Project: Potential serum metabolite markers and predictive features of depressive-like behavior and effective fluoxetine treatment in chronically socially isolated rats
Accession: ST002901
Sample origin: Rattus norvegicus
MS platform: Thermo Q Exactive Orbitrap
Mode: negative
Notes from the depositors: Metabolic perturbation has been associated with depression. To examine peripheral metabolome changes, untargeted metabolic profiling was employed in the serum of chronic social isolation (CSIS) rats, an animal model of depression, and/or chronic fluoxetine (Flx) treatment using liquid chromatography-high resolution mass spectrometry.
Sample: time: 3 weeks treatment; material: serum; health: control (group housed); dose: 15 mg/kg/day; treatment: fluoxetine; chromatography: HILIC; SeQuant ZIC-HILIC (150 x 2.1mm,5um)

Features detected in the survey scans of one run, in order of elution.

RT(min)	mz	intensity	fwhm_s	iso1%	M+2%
4.66	655.0483	5.1e5	17	30	20
4.66	442.0382	4.9e5	17	16	8
4.66	134.8959	3.1e5	20	-	-
4.66	388.0343	3.0e5	20	13	-
4.66	79.9572	2.3e5	20	-	-
4.66	638.0219	1.6e5	17	32	-
4.66	160.8429	1.4e5	20	-	-
4.66	162.8401	1.2e5	23	-	-
4.66	178.8812	8.8e4	23	-	-
4.66	345.0550	8.7e4	17	-	-
4.66	157.0152	7.5e4	40	-	-
4.66	79.9555	7.2e4	27	-	-
4.66	677.0306	6.4e4	27	28	-
4.66	351.0568	5.7e4	47	-	-
4.66	74.6775	5.7e4	13	-	-
4.66	470.0693	5.6e4	23	-	-
4.66	491.0797	5.2e4	20	-	-
4.66	409.0236	5.2e4	23	-	-
4.66	150.9989	4.9e4	120	-	-
4.66	164.8370	4.6e4	20	-	-
4.66	135.8958	3.9e4	30	-	-
4.66	885.0849	3.8e4	17	-	-
4.66	360.0392	3.6e4	23	-	-
4.66	718.5209	3.5e4	23	-	-
4.66	399.0504	3.4e4	27	-	-
4.66	736.1353	3.2e4	13	-	-
4.66	398.9356	3.0e4	20	-	-
4.66	210.9948	3.0e4	20	-	-
4.66	310.1159	3.0e4	17	-	-
4.66	187.8618	2.5e4	27	-	-
4.66	466.0446	2.2e4	23	-	-
4.66	386.0666	2.1e4	36	-	-
4.66	498.1013	1.9e4	26	-	-
4.66	81.9527	1.8e4	13	-	-
4.66	311.9273	1.7e4	17	-	-
4.66	118.0173	1.7e4	86	-	-
4.66	189.8588	1.6e4	83	-	-
4.66	74.7889	1.6e4	13	-	-
4.66	645.1150	1.4e4	23	-	-
4.71	212.0136	5.3e5	20	-	-
4.71	229.9766	4.3e5	20	6	-
4.71	132.0466	4.0e5	23	-	-
4.71	212.0114	3.0e5	20	-	-
4.71	79.9568	2.9e5	27	-	-
4.71	211.9895	2.0e5	23	-	-
4.71	211.9863	1.1e5	17	-	-
4.71	136.8928	8.9e4	30	-	-
4.71	152.0364	8.0e4	20	-	-
4.71	212.0842	7.8e4	20	-	-
4.71	327.0446	7.3e4	17	-	-
4.71	661.1103	6.8e4	13	-	-
4.71	709.2839	5.2e4	27	54	-
4.71	240.9794	4.1e4	20	-	-
4.71	77.0389	1.9e4	13	-	-
4.71	125.8744	1.7e4	23	-	-
4.71	141.8692	1.6e4	30	-	-
4.71	80.9638	1.6e4	34	-	-
4.71	132.9014	1.3e4	53	-	-
4.71	328.1515	1.3e4	13	-	-
4.77	563.0547	5.0e5	17	25	-
4.77	108.0467	7.1e4	23	-	-
4.77	445.0014	6.9e4	20	-	-
4.77	279.9896	4.8e4	27	-	-
4.77	242.0129	3.8e4	17	-	-
4.77	115.0162	3.1e4	26	-	-
4.77	350.0453	3.0e4	17	-	-
4.77	150.0206	2.0e4	30	-	-
4.82	446.9935	3.4e5	33	-	-
4.82	137.0368	3.3e5	13	-	-
4.82	134.8960	2.9e5	17	-	-
4.82	387.0503	1.0e5	13	-	-
4.82	202.0414	6.3e4	33	-	-
4.82	380.1747	4.2e4	86	-	-
4.82	93.0466	3.1e4	13	-	-
4.82	448.9885	2.9e4	27	-	-
4.82	347.9852	2.1e4	26	-	-
4.88	117.0206	4.2e5	10	-	-
4.88	203.0376	2.6e5	33	-	-
4.88	134.0484	2.0e5	10	-	-
4.88	173.0575	1.2e5	16	-	-
4.88	246.9916	7.4e4	23	-	-
4.88	209.0674	7.0e4	40	-	-
4.88	299.0772	6.6e4	20	-	-
4.88	157.0264	5.1e4	13	-	-
4.88	233.0477	5.0e4	30	-	-
4.88	431.0765	4.1e4	17	-	-
4.88	269.9607	3.4e4	37	-	-
4.88	466.9832	3.1e4	13	-	-
4.88	206.0136	2.9e4	13	-	-
4.88	462.9673	2.8e4	30	-	-
4.88	445.1901	2.7e4	23	-	-
4.88	293.1243	2.6e4	43	-	-
4.88	201.0354	1.9e4	17	-	-
4.88	221.0128	1.4e4	33	-	-
4.93	71.0139	1.3e5	10	-	-
4.93	294.1017	1.3e5	20	-	-
4.93	296.9798	7.9e4	20	-	-
4.93	410.0163	6.1e4	16	-	-
4.93	199.0387	5.7e4	20	-	-
4.93	226.0572	1.1e4	26	-	-
4.99	218.0674	1.5e5	26	-	-
4.99	220.9767	6.0e4	16	-	-
4.99	259.0182	3.7e4	23	-	-
4.99	277.0828	3.3e4	13	-	-
4.99	347.1347	1.8e4	30	-	-
4.99	567.3168	1.7e4	13	-	-
4.99	489.9730	1.5e4	13	-	-
4.99	119.0318	1.5e4	33	-	-
4.99	358.9555	1.4e4	16	-	-
4.99	143.0724	1.3e4	46	-	-
4.99	107.0514	1.2e4	26	-	-
4.99	134.0551	1.1e4	20	-	-
5.04	230.9971	3.9e5	23	10	-
5.04	115.0050	3.0e5	33	5	-
5.04	130.0521	1.1e5	26	-	-
5.04	188.0030	9.5e4	20	-	-
5.04	63.7466	7.4e4	23	-	-
5.04	323.0707	6.4e4	16	-	-
5.04	260.0020	6.0e4	20	-	-
5.04	553.3015	5.9e4	20	-	-
5.04	176.0184	5.2e4	20	-	-
5.04	162.9790	3.3e4	43	-	-
5.04	105.0167	2.9e4	26	-	-
5.04	197.0074	2.3e4	46	-	-
5.04	531.8541	2.1e4	20	-	-
5.04	352.1434	2.0e4	23	-	-
5.04	252.9786	2.0e4	13	-	-
5.04	277.0736	1.7e4	33	-	-
5.04	204.0129	1.6e4	16	-	-
5.04	164.0655	1.4e4	30	-	-
5.04	833.5185	1.3e4	26	-	-
5.04	164.9759	1.2e4	13	-	-
5.04	348.1122	1.0e4	13	-	-
5.10	185.0228	2.0e5	30	6	30
5.10	195.0516	1.5e5	53	6	-
5.10	254.9960	1.2e5	23	-	-
5.10	197.8086	1.0e5	93	-	-
5.10	195.8114	8.3e4	60	-	-
5.10	254.9932	8.0e4	26	-	-
5.10	146.9671	7.6e4	30	-	-
5.10	131.0361	7.5e4	26	-	-
5.10	239.0774	7.1e4	20	-	-
5.10	205.0723	4.9e4	26	-	-
5.10	93.0101	4.5e4	63	-	-
5.10	212.0417	3.2e4	26	-	-
5.10	248.0774	2.9e4	26	-	-
5.10	378.1591	2.7e4	46	-	-
5.10	258.9818	2.4e4	16	-	-
5.10	255.0916	2.2e4	16	-	-
5.10	156.0314	2.0e4	20	-	-
5.10	255.0721	1.9e4	30	-	-
5.10	269.0879	1.6e4	26	-	-
5.10	221.0306	1.4e4	30	-	-
5.10	246.0667	1.3e4	30	-	-
5.10	306.1015	1.3e4	46	-	-
5.10	237.0622	1.3e4	26	-	-
5.10	167.0358	1.1e4	23	-	-
5.10	417.1767	1.1e4	36	-	-
5.15	335.1096	1.9e5	17	19	-
5.15	89.0475	6.7e4	63	-	-
5.15	421.1099	6.7e4	17	-	-
5.15	365.1199	5.3e4	17	-	-
5.15	189.9978	3.4e4	43	-	-
5.15	204.0517	3.4e4	20	-	-
5.15	233.0282	2.4e4	39	-	-
5.15	217.0333	1.4e4	23	-	-
5.15	861.5503	1.4e4	26	-	-
5.15	310.1330	1.2e4	23	-	-
5.15	168.9821	1.2e4	17	-	-
5.15	174.0779	1.1e4	26	-	-
5.15	372.1776	1.1e4	20	-	-
5.15	111.0099	1.0e4	30	-	-
5.15	254.0385	9.3e3	36	-	-
5.21	308.0734	5.3e5	17	10	3
5.21	351.1044	1.5e5	17	-	-
5.21	458.0873	1.4e5	13	-	-
5.21	250.0681	9.4e4	20	-	-
5.21	265.0827	8.1e4	20	-	-
5.21	119.9482	5.9e4	40	-	-
5.21	145.0629	5.0e4	16	-	-
5.21	305.0334	5.0e4	23	-	-
5.21	125.0732	4.6e4	23	-	-
5.21	433.1577	4.4e4	13	-	-
5.21	89.0359	3.5e4	50	-	-
5.21	155.0473	3.0e4	13	-	-
5.21	458.1232	3.0e4	13	-	-
5.21	272.0499	2.7e4	20	-	-
5.21	105.0238	2.6e4	49	-	-
5.21	127.0525	2.4e4	20	-	-
5.21	195.0338	2.3e4	142	-	-
5.21	236.0602	1.8e4	16	-	-
5.21	330.0918	1.8e4	13	-	-
5.21	121.9453	1.5e4	43	-	-
5.21	350.1279	1.4e4	26	-	-
5.21	154.9972	1.2e4	23	-	-
5.21	353.2002	1.1e4	49	-	-
5.21	232.9836	1.1e4	26	-	-
5.26	117.0207	4.2e5	49	-	-
5.26	167.0570	1.9e5	13	-	-
5.26	219.0685	1.6e5	20	-	-
5.26	163.0622	1.5e5	46	-	-
5.26	132.0314	1.4e5	23	-	-
5.26	235.0633	1.1e5	20	-	-
5.26	159.0253	9.9e4	13	-	-
5.26	146.0292	7.0e4	43	-	-
5.26	211.0828	5.1e4	16	-	-
5.26	190.0728	3.9e4	49	-	-
5.26	234.0670	3.9e4	13	-	-
5.26	218.0721	3.3e4	16	-	-
5.26	223.0496	2.8e4	16	-	-
5.26	175.0177	2.7e4	36	-	-
5.26	249.0787	2.6e4	13	-	-
5.26	339.0543	2.3e4	26	-	-
5.26	305.0684	1.9e4	16	-	-
5.26	143.0836	1.8e4	13	-	-
5.26	169.0626	1.8e4	13	-	-
5.26	173.0074	1.7e4	26	-	-
5.26	588.1406	1.7e4	13	-	-
5.26	230.0674	1.6e4	26	-	-
5.26	297.1529	1.1e4	50	-	-
5.26	247.0433	1.1e4	30	-	-
5.26	345.1189	9.4e3	17	-	-
5.26	123.9803	9.0e3	20	-	-
5.32	112.9869	4.8e5	13	-	-
5.32	92.0351	2.9e5	115	-	-
5.32	126.9371	2.4e5	53	-	-
5.32	73.0296	1.8e5	46	-	-
5.32	133.0519	1.1e5	146	-	-
5.32	411.1075	8.3e4	20	-	-
5.32	323.0593	6.4e4	26	-	-
5.32	234.0078	6.3e4	17	-	-
5.32	201.0542	4.7e4	13	-	-
5.32	421.1355	4.5e4	20	-	-
5.32	438.1261	4.4e4	20	-	-
5.32	154.0157	3.2e4	39	-	-
5.32	175.0194	2.3e4	43	-	-
5.32	255.0883	2.2e4	20	-	-
5.32	269.1141	2.2e4	26	-	-
5.32	413.1048	1.9e4	13	-	-
5.32	204.9448	1.7e4	106	-	-
5.32	121.0405	1.6e4	36	-	-
5.32	61.9898	1.4e4	23	-	-
5.32	191.0106	1.1e4	46	-	-
5.32	303.0721	1.1e4	23	-	-
5.32	146.9841	1.1e4	33	-	-
5.32	165.0314	9.2e3	23	-	-
5.37	92.9287	4.0e4	26	-	-
5.37	263.0577	3.7e4	17	-	-
5.37	175.0342	2.6e4	13	-	-
5.37	165.0777	2.4e4	13	-	-
5.37	94.9259	2.3e4	33	-	-
5.37	539.2857	1.8e4	13	-	-
5.37	263.0772	1.6e4	60	-	-
5.37	325.0961	1.2e4	40	-	-
5.43	456.0718	9.8e4	20	-	-
5.43	429.0819	6.4e4	13	-	-
5.43	431.1420	5.6e4	16	-	-
5.43	123.0101	2.3e4	23	-	-
5.43	145.0418	1.7e4	17	-	-
5.43	143.0360	1.5e4	26	-	-
5.43	98.9078	1.2e4	43	-	-
5.48	419.0943	3.6e5	17	20	8
5.48	472.0663	2.3e5	17	22	-
5.48	521.0716	1.4e5	13	24	-
5.48	197.0461	1.2e5	23	10	-
5.48	367.0451	6.4e4	20	-	-
5.48	148.0415	5.3e4	20	-	-
5.48	391.0999	4.7e4	17	-	-
5.48	280.9503	4.1e4	17	-	-
5.48	182.0230	3.3e4	20	-	-
5.48	357.0748	3.3e4	17	-	-
5.48	337.0386	3.2e4	26	-	-
5.48	293.1102	3.1e4	23	-	-
5.48	294.0649	2.9e4	20	-	-
5.48	408.9606	2.7e4	13	-	-
5.48	341.0795	2.4e4	17	-	-
5.48	211.0465	2.3e4	86	-	-
5.48	509.2168	1.6e4	17	-	-
5.48	140.0113	1.3e4	96	-	-
5.48	170.8341	1.3e4	30	-	-
5.48	360.9981	1.2e4	13	-	-
5.54	230.1148	3.6e5	20	9	-
5.54	111.0214	3.1e5	20	-	-
5.54	110.0261	3.0e5	13	-	-
5.54	331.0782	2.8e5	13	13	-
5.54	363.1045	2.4e5	17	15	-
5.54	200.0571	1.7e5	13	-	-
5.54	487.1317	1.4e5	13	-	-
5.54	152.0364	1.1e5	17	-	-
5.54	140.0364	1.0e5	20	-	-
5.54	375.1297	9.1e4	20	-	-
5.54	122.0261	8.9e4	17	-	-
5.54	523.1079	8.4e4	13	-	-
5.54	160.8430	8.0e4	33	-	-
5.54	162.8401	7.9e4	30	-	-
5.54	406.9633	6.9e4	20	-	-
5.54	404.9665	6.9e4	20	-	-
5.54	244.0594	6.6e4	13	-	-
5.54	390.0977	5.3e4	13	-	-
5.54	124.0416	4.6e4	13	-	-
5.54	365.0658	4.5e4	13	-	-
5.54	311.0497	4.5e4	13	-	-
5.54	371.0054	4.2e4	17	-	-
5.54	199.8057	4.1e4	23	-	-
5.54	361.0886	3.9e4	17	-	-
5.54	82.0303	3.3e4	23	-	-
5.54	468.9731	3.3e4	13	-	-
5.54	430.1107	3.3e4	13	-	-
5.54	60.7666	3.2e4	13	-	-
5.54	454.1132	3.0e4	13	-	-
5.54	307.9692	3.0e4	17	-	-
5.54	120.9978	2.2e4	40	-	-
5.54	69.7611	1.9e4	17	-	-
5.54	571.1418	1.8e4	13	-	-
5.54	401.0835	1.7e4	13	-	-
5.54	372.1049	1.6e4	13	-	-
5.54	102.9579	1.5e4	36	-	-
5.54	343.1399	1.5e4	36	-	-
5.54	569.2546	1.3e4	13	-	-
5.59	484.0666	3.8e5	16	22	-
5.59	86.0001	3.5e5	49	-	-
5.59	66.0097	1.6e5	53	-	-
5.59	475.0662	9.4e4	20	-	-
5.59	150.0240	7.0e4	16	-	-
5.59	244.0285	5.4e4	23	-	-
5.59	583.2551	4.5e4	20	42	-
5.59	89.0158	4.2e4	53	-	-
5.59	151.0411	4.1e4	23	-	-
5.59	243.0726	3.9e4	13	-	-
5.59	513.1364	3.7e4	13	-	-
5.59	163.9093	3.6e4	23	-	-
5.59	426.0148	3.3e4	20	-	-
5.59	505.0769	3.1e4	13	-	-
5.59	397.0668	3.1e4	13	-	-
5.59	135.0310	2.5e4	17	-	-
5.59	758.3545	2.3e4	13	-	-
5.59	153.0316	2.1e4	47	-	-
5.59	123.9722	2.0e4	16	-	-
5.59	223.0012	2.0e4	13	-	-
5.59	165.9068	1.6e4	100	-	-
5.59	138.9718	1.5e4	43	-	-
5.59	471.1190	1.3e4	16	-	-
5.65	160.0414	4.3e5	23	-	-
5.65	536.2095	1.3e5	13	-	-
5.65	152.9986	9.5e4	17	-	-
5.65	79.9568	4.3e4	30	-	-
5.65	554.3153	3.7e4	23	37	-
5.65	206.0499	3.6e4	30	-	-
5.65	404.0328	3.0e4	13	-	-
5.65	177.0349	2.9e4	13	-	-
5.65	485.9781	2.7e4	13	-	-
5.65	159.0338	2.7e4	20	-	-
5.65	111.0101	2.1e4	33	-	-
5.65	525.2703	1.6e4	13	-	-
5.65	316.0497	1.2e4	13	-	-
5.70	173.0100	3.2e5	20	4	-
5.70	261.0072	2.4e5	23	8	-
5.70	269.0666	1.5e5	17	12	-
5.70	246.9918	1.1e5	23	-	-
5.70	83.0255	1.1e5	163	-	-
5.70	481.0017	9.1e4	13	-	-
5.70	188.9870	8.0e4	20	-	-
5.70	361.0747	6.4e4	17	-	-
5.70	472.0011	5.8e4	13	-	-
5.70	516.1392	5.3e4	13	-	-
5.70	85.0300	4.9e4	20	-	-
5.70	443.0201	3.7e4	17	-	-
5.70	570.1943	3.5e4	13	-	-
5.70	181.0338	3.4e4	13	-	-
5.70	133.0153	3.3e4	33	-	-
5.70	421.0383	3.1e4	13	-	-
5.70	324.9746	2.2e4	20	-	-
5.70	60.0004	1.5e4	13	-	-
5.70	156.0062	1.4e4	80	-	-
5.76	112.9870	4.4e5	26	-	-
5.76	473.1808	3.2e5	17	20	-
5.76	158.0468	1.3e5	30	-	-
5.76	533.1443	1.2e5	13	-	-
5.76	180.0263	3.5e4	23	-	-
5.76	550.1236	3.5e4	13	-	-
5.76	695.3260	2.8e4	13	-	-
5.76	356.0660	2.6e4	13	-	-
5.76	265.0110	2.6e4	17	-	-
5.76	524.1422	2.0e4	13	-	-
5.76	188.0461	1.5e4	20	-	-
5.76	769.5037	1.3e4	17	-	-
5.76	451.1938	1.0e4	27	-	-
5.81	173.0575	4.4e5	23	7	18
5.81	308.1172	3.8e5	20	16	4
5.81	507.1651	3.8e5	13	23	-
5.81	619.2722	2.9e5	17	29	-
5.81	231.0989	2.2e5	20	10	-
5.81	206.0827	1.6e5	17	-	-
5.81	208.0621	1.3e5	23	-	-
5.81	235.0687	1.2e5	13	-	-
5.81	567.1292	1.1e5	17	-	-
5.81	157.0377	8.9e4	13	-	-
5.81	362.1013	8.7e4	17	-	-
5.81	155.0473	8.2e4	20	-	-
5.81	186.0931	7.4e4	17	-	-
